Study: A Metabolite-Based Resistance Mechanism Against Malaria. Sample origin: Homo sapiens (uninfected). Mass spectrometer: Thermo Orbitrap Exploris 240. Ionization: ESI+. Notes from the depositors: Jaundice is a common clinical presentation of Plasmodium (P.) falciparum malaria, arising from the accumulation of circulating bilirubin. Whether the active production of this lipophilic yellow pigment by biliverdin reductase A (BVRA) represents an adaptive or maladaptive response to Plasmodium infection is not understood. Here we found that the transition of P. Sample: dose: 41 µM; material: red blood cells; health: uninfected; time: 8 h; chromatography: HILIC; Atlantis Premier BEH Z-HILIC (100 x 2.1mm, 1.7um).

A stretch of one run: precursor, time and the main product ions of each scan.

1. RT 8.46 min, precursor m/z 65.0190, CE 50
40.9462 : 100 | 49.1832 : 98

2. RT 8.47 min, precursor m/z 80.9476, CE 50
41.9894 : 1 | 54.0342 : 1 | 77.0965 : 1 | 80.9478 : 100

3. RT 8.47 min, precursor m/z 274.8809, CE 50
67.0301 : 5 | 80.9478 : 100 | 110.6200 : 4 | 201.5991 : 6 | 250.9235 : 5

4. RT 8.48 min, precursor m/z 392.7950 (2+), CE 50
82.9452 : 100 | 133.4934 : 68 | 147.3327 : 64 | 189.2843 : 66 | 304.9915 : 74 | 337.1702 : 68 | 631.7565 : 76

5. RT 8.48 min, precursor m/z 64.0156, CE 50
47.6149 : 6 | 58.5549 : 7 | 64.0157 : 100

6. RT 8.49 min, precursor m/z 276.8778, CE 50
56.1821 : 22 | 67.6724 : 22 | 68.3055 : 24 | 69.6667 : 26 | 71.4950 : 24 | 80.9479 : 100 | 82.9451 : 70 | 108.3089 : 26 | 112.3870 : 27 | 166.6705 : 25 | 198.2884 : 29 | 273.8677 : 29

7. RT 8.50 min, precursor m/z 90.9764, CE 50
46.9869 : 19 | 74.2355 : 9 | 90.9765 : 100

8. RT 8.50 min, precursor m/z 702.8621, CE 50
90.9765 : 100 | 95.0986 : 3 | 128.1357 : 3 | 158.9639 : 38 | 226.9515 : 86

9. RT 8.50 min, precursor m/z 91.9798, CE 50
44.5239 : 91 | 74.1577 : 100 | 74.3201 : 85

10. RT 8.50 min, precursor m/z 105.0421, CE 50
52.1457 : 100

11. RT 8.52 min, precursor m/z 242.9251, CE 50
83.6625 : 100 | 90.9625 : 94 | 121.8326 : 91 | 191.7309 : 82 | 205.6717 : 93

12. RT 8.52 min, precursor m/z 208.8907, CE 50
55.7383 : 42 | 74.0787 : 100 | 80.9476 : 80 | 82.9452 : 85

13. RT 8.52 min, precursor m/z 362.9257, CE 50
50.9438 : 36 | 58.9911 : 37 | 90.9767 : 100 | 135.8979 : 34 | 155.0811 : 37 | 200.1593 : 31

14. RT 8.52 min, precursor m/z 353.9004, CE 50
52.5074 : 78 | 56.0608 : 81 | 71.1882 : 72 | 90.9769 : 100 | 92.2290 : 82 | 196.5576 : 76 | 261.9265 : 79

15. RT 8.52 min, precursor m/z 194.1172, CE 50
58.0650 : 18 | 107.0492 : 20 | 135.0441 : 100 | 194.1180 : 47

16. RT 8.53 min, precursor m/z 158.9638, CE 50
90.9765 : 100

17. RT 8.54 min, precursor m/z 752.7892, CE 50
80.9473 : 88 | 90.9765 : 100 | 228.4243 : 76 | 266.5670 : 69 | 317.2453 : 85

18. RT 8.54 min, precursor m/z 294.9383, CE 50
90.9766 : 100 | 158.9639 : 23

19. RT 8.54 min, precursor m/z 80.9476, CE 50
46.8421 : 6 | 50.8874 : 6 | 78.6889 : 5 | 80.9478 : 100

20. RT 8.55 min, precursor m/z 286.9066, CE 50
56.0922 : 36 | 62.3442 : 37 | 82.9452 : 100 | 210.5975 : 40 | 250.1281 : 40

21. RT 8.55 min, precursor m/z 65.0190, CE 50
42.2179 : 100 | 43.3433 : 90 | 43.4581 : 84 | 43.6494 : 94 | 44.5762 : 92 | 48.2684 : 88 | 49.9827 : 85 | 50.5657 : 89 | 52.3546 : 99 | 53.3606 : 85 | 55.3492 : 85 | 56.7660 : 87 | 58.0593 : 89 | 60.4565 : 90

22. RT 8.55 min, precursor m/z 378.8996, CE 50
54.0990 : 93 | 54.4838 : 91 | 77.5070 : 92 | 84.8763 : 93 | 113.3727 : 90 | 292.4742 : 97 | 303.4686 : 95 | 313.3547 : 100

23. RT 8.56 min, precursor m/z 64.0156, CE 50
49.1796 : 7 | 49.3679 : 7 | 61.7225 : 7 | 64.0157 : 100

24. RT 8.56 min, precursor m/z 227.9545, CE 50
60.0808 : 43 | 90.9765 : 100 | 91.9800 : 48 | 169.0600 : 18

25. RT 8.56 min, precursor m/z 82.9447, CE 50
42.0337 : 100 | 71.9057 : 4 | 82.9445 : 18

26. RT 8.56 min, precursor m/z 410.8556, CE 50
80.9477 : 100 | 90.9767 : 28 | 125.6267 : 15 | 145.7404 : 15 | 262.0746 : 14 | 286.3881 : 15

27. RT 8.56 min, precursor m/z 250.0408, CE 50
94.0653 : 24 | 135.0792 : 55 | 136.0873 : 45 | 176.0789 : 29 | 235.0181 : 100 | 250.0416 : 99

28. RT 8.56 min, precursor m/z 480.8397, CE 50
80.9480 : 100 | 82.9449 : 74 | 277.7073 : 60

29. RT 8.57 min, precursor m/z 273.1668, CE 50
113.9421 : 33 | 133.0208 : 27 | 161.0149 : 27 | 206.8606 : 31 | 273.1680 : 100

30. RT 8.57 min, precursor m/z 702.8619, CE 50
90.9766 : 100 | 119.8431 : 5 | 145.8458 : 6 | 158.9640 : 53 | 226.9515 : 87

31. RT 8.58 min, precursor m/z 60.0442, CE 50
42.0338 : 2 | 43.0178 : 32 | 56.5655 : 1 | 60.0443 : 100

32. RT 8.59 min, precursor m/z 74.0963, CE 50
46.0650 : 10 | 74.0964 : 100

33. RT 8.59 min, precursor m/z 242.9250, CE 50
55.4502 : 70 | 61.5967 : 89 | 102.2843 : 88 | 149.7097 : 72 | 197.9980 : 77 | 228.4154 : 100

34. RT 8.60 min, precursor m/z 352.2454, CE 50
90.9769 : 100 | 100.7217 : 89 | 120.1315 : 92 | 157.1434 : 87 | 217.2831 : 88 | 238.3094 : 88

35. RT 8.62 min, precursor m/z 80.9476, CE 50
59.3085 : 44 | 80.9481 : 100

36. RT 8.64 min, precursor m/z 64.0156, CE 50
43.5966 : 30 | 62.2365 : 40 | 64.0158 : 100

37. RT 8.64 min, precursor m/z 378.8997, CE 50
59.3411 : 77 | 60.5278 : 86 | 83.7320 : 88 | 91.3057 : 94 | 120.3416 : 100

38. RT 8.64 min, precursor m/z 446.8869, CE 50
50.5414 : 86 | 68.1804 : 74 | 96.7204 : 82 | 125.3465 : 68 | 141.0376 : 97 | 234.9579 : 82 | 310.1041 : 100

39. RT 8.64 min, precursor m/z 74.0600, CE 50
46.0650 : 100 | 74.0599 : 6

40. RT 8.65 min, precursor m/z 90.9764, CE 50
62.6886 : 100 | 69.5216 : 70 | 90.9767 : 86

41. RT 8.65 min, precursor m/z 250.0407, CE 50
59.9922 : 73 | 60.8338 : 81 | 80.1297 : 79 | 81.6746 : 100 | 84.5524 : 81 | 184.3060 : 78 | 186.0426 : 83 | 235.0192 : 77

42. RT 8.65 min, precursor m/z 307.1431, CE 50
58.1032 : 38 | 85.3171 : 42 | 90.9769 : 51 | 95.2446 : 41 | 103.4462 : 38 | 130.6248 : 35 | 206.5137 : 36 | 261.1384 : 100

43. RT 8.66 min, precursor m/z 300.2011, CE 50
63.5897 : 83 | 99.0164 : 88 | 154.5329 : 85 | 159.9170 : 80 | 214.7935 : 100

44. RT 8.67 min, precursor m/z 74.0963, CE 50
46.0650 : 10 | 74.0963 : 100

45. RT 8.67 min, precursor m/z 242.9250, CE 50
52.9168 : 99 | 71.0979 : 100 | 102.1024 : 91 | 213.1570 : 90

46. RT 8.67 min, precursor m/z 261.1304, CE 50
86.0965 : 23 | 183.0762 : 23 | 187.0532 : 20 | 261.1305 : 100

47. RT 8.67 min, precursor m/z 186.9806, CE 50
67.0240 : 53 | 98.0806 : 56 | 100.0193 : 47 | 119.9751 : 100

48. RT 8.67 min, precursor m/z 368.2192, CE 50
82.0370 : 100 | 135.8402 : 86 | 269.1984 : 85 | 274.3243 : 90

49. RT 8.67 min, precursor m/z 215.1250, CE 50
61.6161 : 100 | 82.5739 : 97 | 89.9500 : 87 | 142.2089 : 96 | 144.2668 : 86 | 175.4987 : 96

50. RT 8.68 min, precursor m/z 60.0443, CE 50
42.0338 : 2 | 43.0178 : 39 | 60.0443 : 100

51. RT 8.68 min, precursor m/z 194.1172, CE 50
58.0651 : 35 | 107.0492 : 20 | 135.0439 : 100 | 154.0611 : 5 | 194.1172 : 55

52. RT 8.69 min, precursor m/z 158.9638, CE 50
62.4005 : 43 | 71.3499 : 38 | 72.0807 : 62 | 77.8808 : 42 | 90.9768 : 100

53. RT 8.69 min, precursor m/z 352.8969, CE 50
53.5347 : 45 | 61.3056 : 46 | 69.8849 : 48 | 80.9483 : 68 | 89.4038 : 49 | 90.9768 : 100 | 92.8317 : 47 | 112.3395 : 44

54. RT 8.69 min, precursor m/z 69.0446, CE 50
40.3913 : 11 | 41.8978 : 9 | 69.0446 : 100

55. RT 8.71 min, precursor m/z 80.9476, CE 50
42.2236 : 43 | 48.2638 : 45 | 57.0327 : 44 | 60.7080 : 49 | 68.9465 : 45 | 80.9478 : 100

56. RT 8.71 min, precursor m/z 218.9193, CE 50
59.7525 : 49 | 62.7928 : 48 | 82.9449 : 100 | 98.0940 : 79 | 121.6942 : 58

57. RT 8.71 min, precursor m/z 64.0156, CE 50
62.1931 : 100

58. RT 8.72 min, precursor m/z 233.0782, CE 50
75.2623 : 36 | 75.4308 : 34 | 77.5069 : 32 | 96.9219 : 100 | 110.2284 : 44 | 222.2171 : 43

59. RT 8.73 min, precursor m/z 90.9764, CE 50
46.2864 : 84 | 56.4974 : 100 | 62.6707 : 91

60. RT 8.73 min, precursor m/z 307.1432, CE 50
90.9769 : 33 | 120.7921 : 27 | 184.6845 : 29 | 187.0537 : 36 | 239.3063 : 25 | 261.1379 : 100

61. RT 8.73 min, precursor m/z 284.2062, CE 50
50.7920 : 90 | 68.5829 : 97 | 89.6653 : 88 | 105.9851 : 88 | 147.7776 : 100

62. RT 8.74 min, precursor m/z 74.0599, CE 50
46.0650 : 100 | 74.0600 : 6

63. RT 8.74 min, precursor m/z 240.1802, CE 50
56.8908 : 69 | 77.0389 : 73 | 89.9464 : 100 | 98.9443 : 69 | 108.8709 : 69 | 114.8464 : 68 | 116.0494 : 67 | 133.9805 : 80 | 138.9949 : 74 | 139.0961 : 74 | 155.9810 : 75 | 194.8467 : 67 | 218.7945 : 63 | 225.9727 : 70

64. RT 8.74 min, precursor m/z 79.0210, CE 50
63.9976 : 15 | 79.0212 : 100

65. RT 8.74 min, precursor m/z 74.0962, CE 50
46.0650 : 11 | 74.0963 : 100

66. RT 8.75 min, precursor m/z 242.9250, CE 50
50.4779 : 91 | 58.8093 : 88 | 59.6556 : 82 | 66.4767 : 97 | 81.2851 : 100 | 113.5845 : 90 | 198.2699 : 87 | 232.6983 : 92

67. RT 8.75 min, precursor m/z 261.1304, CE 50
69.0852 : 35 | 74.9371 : 30 | 86.0968 : 55 | 105.0497 : 31 | 261.1307 : 100

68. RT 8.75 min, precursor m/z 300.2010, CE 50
52.3139 : 90 | 56.9150 : 84 | 65.2795 : 97 | 74.5554 : 92 | 114.8680 : 93 | 120.3996 : 100 | 162.2213 : 94

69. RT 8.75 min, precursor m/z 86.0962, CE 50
49.2883 : 23 | 86.0960 : 100

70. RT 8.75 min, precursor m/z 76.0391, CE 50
46.7467 : 88 | 64.6518 : 100

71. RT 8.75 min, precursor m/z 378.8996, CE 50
50.3887 : 90 | 63.9952 : 92 | 69.6138 : 83 | 79.6162 : 94 | 84.8658 : 95 | 94.4695 : 100 | 103.2762 : 89 | 159.7207 : 86 | 246.2906 : 81

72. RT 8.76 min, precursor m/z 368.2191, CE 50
55.1590 : 100 | 58.5532 : 100 | 67.4883 : 91 | 84.6289 : 98 | 132.3951 : 100 | 153.5958 : 98

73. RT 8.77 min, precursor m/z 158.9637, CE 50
44.0495 : 52 | 52.1606 : 60 | 54.5444 : 61 | 58.4796 : 56 | 72.0808 : 100

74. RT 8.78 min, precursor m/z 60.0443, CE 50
42.0337 : 2 | 43.0178 : 35 | 45.3513 : 1 | 60.0443 : 100

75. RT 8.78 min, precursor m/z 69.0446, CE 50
40.9783 : 9 | 44.7926 : 9 | 51.8906 : 10 | 69.0447 : 100

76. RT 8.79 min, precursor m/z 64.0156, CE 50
42.4733 : 100 | 54.5255 : 97

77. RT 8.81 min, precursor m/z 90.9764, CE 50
52.5508 : 93 | 52.6029 : 100

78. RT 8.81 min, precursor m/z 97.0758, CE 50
44.6236 : 10 | 97.0759 : 100

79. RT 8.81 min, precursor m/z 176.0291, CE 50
53.0774 : 77 | 60.0673 : 90 | 99.9776 : 89 | 117.0546 : 91 | 176.0289 : 100

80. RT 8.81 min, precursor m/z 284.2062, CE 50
64.8730 : 85 | 73.2460 : 90 | 94.7724 : 80 | 118.2898 : 82 | 124.0712 : 100 | 148.7453 : 88

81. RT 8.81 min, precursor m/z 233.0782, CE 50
53.5501 : 81 | 63.1037 : 72 | 87.9236 : 69 | 96.9215 : 100 | 165.7347 : 67

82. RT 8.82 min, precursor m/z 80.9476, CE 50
43.0347 : 79 | 43.9680 : 75 | 44.0090 : 71 | 45.0451 : 78 | 48.8998 : 92 | 49.9506 : 77 | 51.0807 : 78 | 51.9542 : 77 | 54.0335 : 82 | 64.9246 : 65 | 67.0002 : 80 | 71.8977 : 77 | 76.9697 : 75 | 80.9481 : 100

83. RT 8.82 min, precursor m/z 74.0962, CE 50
46.0651 : 11 | 74.0964 : 100

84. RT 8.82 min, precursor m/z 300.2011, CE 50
62.5196 : 86 | 90.9787 : 81 | 104.3038 : 100 | 188.0809 : 90 | 202.3362 : 81

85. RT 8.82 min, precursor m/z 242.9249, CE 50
51.4195 : 82 | 57.0869 : 100 | 63.1145 : 86 | 63.6464 : 79 | 71.7138 : 92 | 81.6728 : 82 | 105.7278 : 93 | 197.8580 : 78

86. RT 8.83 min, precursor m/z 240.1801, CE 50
58.4599 : 71 | 63.7515 : 80 | 95.1961 : 96 | 148.9681 : 100 | 195.2522 : 79 | 236.3340 : 88

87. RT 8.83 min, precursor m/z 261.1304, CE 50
82.9817 : 42 | 84.0448 : 58 | 86.0963 : 54 | 261.1303 : 100

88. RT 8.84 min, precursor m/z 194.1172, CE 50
58.0650 : 30 | 107.0491 : 21 | 135.0440 : 100 | 194.1175 : 71

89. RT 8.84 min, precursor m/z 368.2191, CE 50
80.9451 : 93 | 86.0024 : 87 | 136.9664 : 82 | 140.9449 : 100 | 157.9166 : 92

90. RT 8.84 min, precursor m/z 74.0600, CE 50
46.0650 : 100 | 74.0600 : 6

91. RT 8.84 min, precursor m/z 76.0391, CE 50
59.4305 : 74 | 76.0395 : 100
